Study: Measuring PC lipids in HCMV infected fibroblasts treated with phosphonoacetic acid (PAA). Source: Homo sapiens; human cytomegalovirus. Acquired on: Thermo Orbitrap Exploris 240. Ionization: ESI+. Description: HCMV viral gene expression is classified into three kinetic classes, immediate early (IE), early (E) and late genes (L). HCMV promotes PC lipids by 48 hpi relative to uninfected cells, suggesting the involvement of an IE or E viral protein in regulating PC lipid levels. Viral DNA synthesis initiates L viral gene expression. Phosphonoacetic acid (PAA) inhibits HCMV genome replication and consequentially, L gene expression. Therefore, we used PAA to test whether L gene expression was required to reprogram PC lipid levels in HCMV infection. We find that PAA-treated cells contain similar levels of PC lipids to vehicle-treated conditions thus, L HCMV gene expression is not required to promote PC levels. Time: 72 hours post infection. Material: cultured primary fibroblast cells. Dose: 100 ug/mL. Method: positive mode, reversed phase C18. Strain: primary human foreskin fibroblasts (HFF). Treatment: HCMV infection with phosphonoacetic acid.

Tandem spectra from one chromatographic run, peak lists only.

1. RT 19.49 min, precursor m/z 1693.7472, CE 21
223.9676 : 100
245.1479 : 86
256.4848 : 79
260.2110 : 78
276.3301 : 93
634.5856 : 94
713.2894 : 83
867.3293 : 93

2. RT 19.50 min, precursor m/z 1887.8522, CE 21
604.0671 : 75
1297.2529 : 78
1445.7161 : 74
1517.7422 : 100
1629.7235 : 75

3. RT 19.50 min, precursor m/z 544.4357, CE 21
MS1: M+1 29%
62.9021 : 84
99.9195 : 83
116.1443 : 95
211.8207 : 90
281.0027 : 93
494.3003 : 86
528.6801 : 100

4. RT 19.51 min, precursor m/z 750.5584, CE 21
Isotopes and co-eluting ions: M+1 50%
88.1120 : 100
750.5581 : 57

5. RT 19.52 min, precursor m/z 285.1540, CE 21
70.9326 : 9
76.8802 : 8
100.1322 : 8
116.9661 : 38
159.0131 : 59
174.1055 : 10
201.0599 : 54
203.0850 : 37
203.1049 : 8
216.9671 : 10
241.0919 : 27
243.1072 : 96
285.1546 : 100

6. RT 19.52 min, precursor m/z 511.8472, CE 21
133.0860 : 100
207.7840 : 55
278.7291 : 61
379.1598 : 61

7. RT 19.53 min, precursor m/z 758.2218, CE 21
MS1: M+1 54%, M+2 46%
149.0448 : 6
221.0843 : 8
225.0432 : 5
239.0960 : 3
251.0087 : 3
281.0518 : 10
299.0616 : 30
341.0177 : 8
355.0696 : 13
359.0284 : 10
390.9619 : 3
415.0354 : 10
429.0893 : 11
446.8786 : 3
475.0060 : 3
503.1071 : 8
638.1501 : 2
740.8212 : 3
758.2216 : 100

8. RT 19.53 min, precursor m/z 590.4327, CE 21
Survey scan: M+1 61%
102.1277 : 100
117.0761 : 13
330.8441 : 29
448.1181 : 14
590.4322 : 20

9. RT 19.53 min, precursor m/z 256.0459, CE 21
125.1074 : 9
157.0793 : 7
194.0092 : 69
256.0460 : 100

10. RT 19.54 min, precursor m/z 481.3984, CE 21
112.0966 : 6
133.0862 : 5
141.9300 : 5
144.9626 : 5
158.9639 : 6
177.1127 : 6
190.1199 : 6
192.8545 : 6
217.0712 : 5
247.0768 : 5
283.1752 : 18
318.7926 : 29
363.7896 : 100
363.8169 : 6
381.8006 : 42
422.8397 : 67
423.8472 : 12
440.8500 : 9
465.3787 : 7

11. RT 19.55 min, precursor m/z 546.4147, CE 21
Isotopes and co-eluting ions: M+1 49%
123.0188 : 34
156.1385 : 100
331.1846 : 34
380.9008 : 37
493.7395 : 32

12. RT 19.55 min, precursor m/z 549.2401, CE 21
386.3826 : 88
397.3700 : 71
413.2679 : 100
482.8470 : 75

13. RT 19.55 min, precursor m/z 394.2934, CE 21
164.0384 : 34
187.1123 : 34
209.1175 : 100
318.2100 : 34

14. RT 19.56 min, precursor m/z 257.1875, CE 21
103.1220 : 1
173.0291 : 1
182.8389 : 1
195.0125 : 4
196.0054 : 1
257.1875 : 100

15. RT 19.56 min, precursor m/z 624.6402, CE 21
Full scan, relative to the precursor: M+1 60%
88.1120 : 100
101.0088 : 14
107.1039 : 14
252.9019 : 14
259.9591 : 13
513.2567 : 26
566.5701 : 20

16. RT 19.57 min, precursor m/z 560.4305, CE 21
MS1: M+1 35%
86.9660 : 58
158.9644 : 64
170.1538 : 100
172.9345 : 64
185.0787 : 60
301.2540 : 59
332.8691 : 59
345.7126 : 71

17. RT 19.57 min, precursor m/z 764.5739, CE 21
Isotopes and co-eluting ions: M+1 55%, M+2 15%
102.1277 : 100
764.5742 : 36

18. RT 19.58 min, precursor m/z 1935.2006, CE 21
160.9184 : 83
204.0376 : 75
370.1002 : 100
736.1899 : 76
1831.6184 : 88

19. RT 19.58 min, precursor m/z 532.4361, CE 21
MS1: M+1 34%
142.1224 : 100
231.9115 : 22
299.3360 : 22
382.0490 : 26

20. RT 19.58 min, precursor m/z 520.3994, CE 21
56.7250 : 80
60.4386 : 100
65.8974 : 77
152.7392 : 78
158.4004 : 87
176.0524 : 86
339.1332 : 91

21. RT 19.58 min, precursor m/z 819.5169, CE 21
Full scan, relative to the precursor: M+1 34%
156.1744 : 100
291.2756 : 41
335.2704 : 52
397.1893 : 44
455.7726 : 46
463.6783 : 43
608.4907 : 44
690.8738 : 39
799.4290 : 41

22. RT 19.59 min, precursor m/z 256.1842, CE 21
125.1074 : 1
194.0092 : 4
256.1840 : 100

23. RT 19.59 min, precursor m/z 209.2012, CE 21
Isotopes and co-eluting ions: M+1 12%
149.0232 : 4
167.0338 : 1
209.2010 : 100

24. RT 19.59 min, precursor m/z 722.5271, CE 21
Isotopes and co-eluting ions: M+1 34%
82.9428 : 3
97.9816 : 3
205.0617 : 2
438.1175 : 2
495.2659 : 8
497.4761 : 2
548.6035 : 3
551.3279 : 22
607.3904 : 34
663.4523 : 41
722.5264 : 100

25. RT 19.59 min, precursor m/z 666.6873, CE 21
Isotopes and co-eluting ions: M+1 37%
102.1277 : 100
498.2719 : 6
565.5671 : 16
666.6879 : 20

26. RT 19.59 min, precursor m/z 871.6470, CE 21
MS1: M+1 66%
105.0759 : 9
163.8848 : 10
209.2014 : 100
455.7491 : 9
871.6447 : 13

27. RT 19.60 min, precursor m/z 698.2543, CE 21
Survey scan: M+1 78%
102.1277 : 19
136.1313 : 16
149.0451 : 17
158.9647 : 16
221.0837 : 35
225.0431 : 27
239.0954 : 22
295.1030 : 35
455.7371 : 15
593.3033 : 15
604.0080 : 16
616.9442 : 16
673.1046 : 16
688.0304 : 19
698.2582 : 100

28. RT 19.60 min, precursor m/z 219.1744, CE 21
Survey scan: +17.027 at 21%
202.0686 : 2
219.1742 : 100

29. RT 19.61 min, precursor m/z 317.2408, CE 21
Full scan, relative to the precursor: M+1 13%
102.1277 : 100
104.1171 : 8
242.0947 : 7
266.1524 : 7

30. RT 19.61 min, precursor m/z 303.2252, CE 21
88.1122 : 20
102.1277 : 100
122.9494 : 8
163.8423 : 9

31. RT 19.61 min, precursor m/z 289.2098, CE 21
55.9718 : 8
88.1120 : 100
90.1156 : 9
94.0008 : 8
96.0993 : 9
160.8002 : 10
228.9608 : 8

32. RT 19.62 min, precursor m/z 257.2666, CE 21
195.0122 : 3
196.0056 : 2
257.2669 : 100

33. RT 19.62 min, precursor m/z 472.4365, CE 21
102.1277 : 100
212.9821 : 40
264.8690 : 37
294.1865 : 43
357.1162 : 57
376.7306 : 43

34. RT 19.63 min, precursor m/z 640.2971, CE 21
102.1277 : 100
103.1310 : 34
187.2039 : 18
218.7549 : 19
235.2444 : 19
260.7899 : 19
446.3409 : 18
476.5220 : 18
538.5369 : 21

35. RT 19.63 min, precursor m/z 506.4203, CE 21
57.9263 : 80
102.1276 : 100
118.9383 : 83
122.0670 : 84
167.8572 : 77

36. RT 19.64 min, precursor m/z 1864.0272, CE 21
161.3450 : 88
175.7812 : 79
191.5089 : 69
206.6654 : 95
316.7242 : 85
345.7179 : 92
584.5218 : 100
625.1297 : 88
1573.2467 : 97

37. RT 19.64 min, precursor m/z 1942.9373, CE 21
161.7169 : 61
173.9609 : 68
206.9966 : 65
246.6019 : 62
280.5869 : 64
309.3013 : 65
357.8813 : 70
457.9517 : 65
517.0836 : 59
517.1389 : 68
538.8560 : 78
739.2937 : 79
751.1816 : 67
755.5554 : 76
1100.1088 : 62
1105.2727 : 65
1261.0098 : 83
1334.4850 : 100

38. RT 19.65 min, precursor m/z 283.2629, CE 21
82.0901 : 6
89.0596 : 9
133.0864 : 7
142.0744 : 6
227.0876 : 6
252.2369 : 6
283.2632 : 100

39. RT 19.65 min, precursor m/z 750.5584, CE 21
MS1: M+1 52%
88.1121 : 100
750.5587 : 57

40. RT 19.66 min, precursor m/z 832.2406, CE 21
110.0383 : 7
170.1539 : 7
209.1929 : 6
221.0849 : 12
239.0952 : 11
281.0521 : 8
299.0619 : 11
324.8042 : 6
355.0695 : 58
359.0290 : 11
387.0997 : 7
415.0366 : 11
503.1075 : 6
832.2397 : 100

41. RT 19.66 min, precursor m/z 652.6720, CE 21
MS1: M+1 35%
84.9500 : 7
88.1120 : 100
101.0730 : 7
112.0939 : 7
130.9047 : 7
565.5622 : 14
644.8342 : 9
652.6710 : 44

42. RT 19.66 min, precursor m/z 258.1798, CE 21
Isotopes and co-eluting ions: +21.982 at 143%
69.9103 : 3
131.8879 : 3
196.0052 : 11
202.7649 : 4
231.7351 : 3
258.1792 : 100

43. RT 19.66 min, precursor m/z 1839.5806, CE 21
164.7141 : 66
170.6316 : 58
174.0362 : 63
179.3903 : 63
181.1889 : 66
202.0898 : 100
212.3871 : 57
224.1942 : 66
331.8324 : 57
430.4360 : 63
557.8442 : 66
622.8959 : 70
905.5187 : 62
1588.2910 : 74
1773.0164 : 100

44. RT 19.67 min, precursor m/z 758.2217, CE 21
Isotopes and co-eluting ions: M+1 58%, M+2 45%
127.0782 : 20
149.0452 : 55
167.0543 : 20
203.1419 : 23
211.9807 : 20
221.0850 : 37
225.0428 : 24
226.0435 : 22
248.1550 : 21
281.0520 : 52
299.0621 : 100
300.0627 : 46
334.8031 : 22
341.0190 : 31
355.0702 : 42
359.0277 : 29
360.0279 : 27
413.3485 : 20
416.0356 : 42
429.0888 : 28
430.0886 : 32
436.2950 : 20
504.1073 : 42
580.7195 : 22

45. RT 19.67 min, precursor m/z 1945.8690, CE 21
349.1053 : 77
724.4955 : 77
805.4869 : 71
1007.9155 : 73
1120.2937 : 100
1215.2906 : 80
1451.2737 : 74
1455.1598 : 82
1670.3975 : 87
1673.6383 : 84

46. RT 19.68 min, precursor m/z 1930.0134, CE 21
189.7451 : 88
256.8896 : 87
346.8620 : 92
432.8893 : 90
462.4488 : 100
467.1680 : 86

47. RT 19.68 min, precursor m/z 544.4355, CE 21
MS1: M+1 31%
227.0844 : 100
289.3020 : 56
406.6611 : 63
406.6948 : 57

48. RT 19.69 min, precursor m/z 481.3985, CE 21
151.8426 : 4
166.9986 : 4
167.8990 : 4
215.9328 : 5
274.0448 : 4
283.1750 : 19
318.7923 : 17
357.8890 : 5
363.7899 : 100
381.8004 : 34
422.8391 : 73
423.8447 : 8
440.8500 : 10
445.2772 : 5

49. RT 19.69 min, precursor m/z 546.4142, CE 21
81.0172 : 35
93.1007 : 28
99.8988 : 39
113.8615 : 32
156.1384 : 100
332.2780 : 35
379.7915 : 34
444.0289 : 33
476.5798 : 40
531.6233 : 37

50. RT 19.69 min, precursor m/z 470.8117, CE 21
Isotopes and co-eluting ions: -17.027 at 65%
52.3602 : 87
115.5968 : 93
118.6351 : 97
245.5157 : 100
332.5666 : 97
413.2690 : 92

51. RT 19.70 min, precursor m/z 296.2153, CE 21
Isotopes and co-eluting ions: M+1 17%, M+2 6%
90.9767 : 2
125.1073 : 21
207.1856 : 43
296.2155 : 100
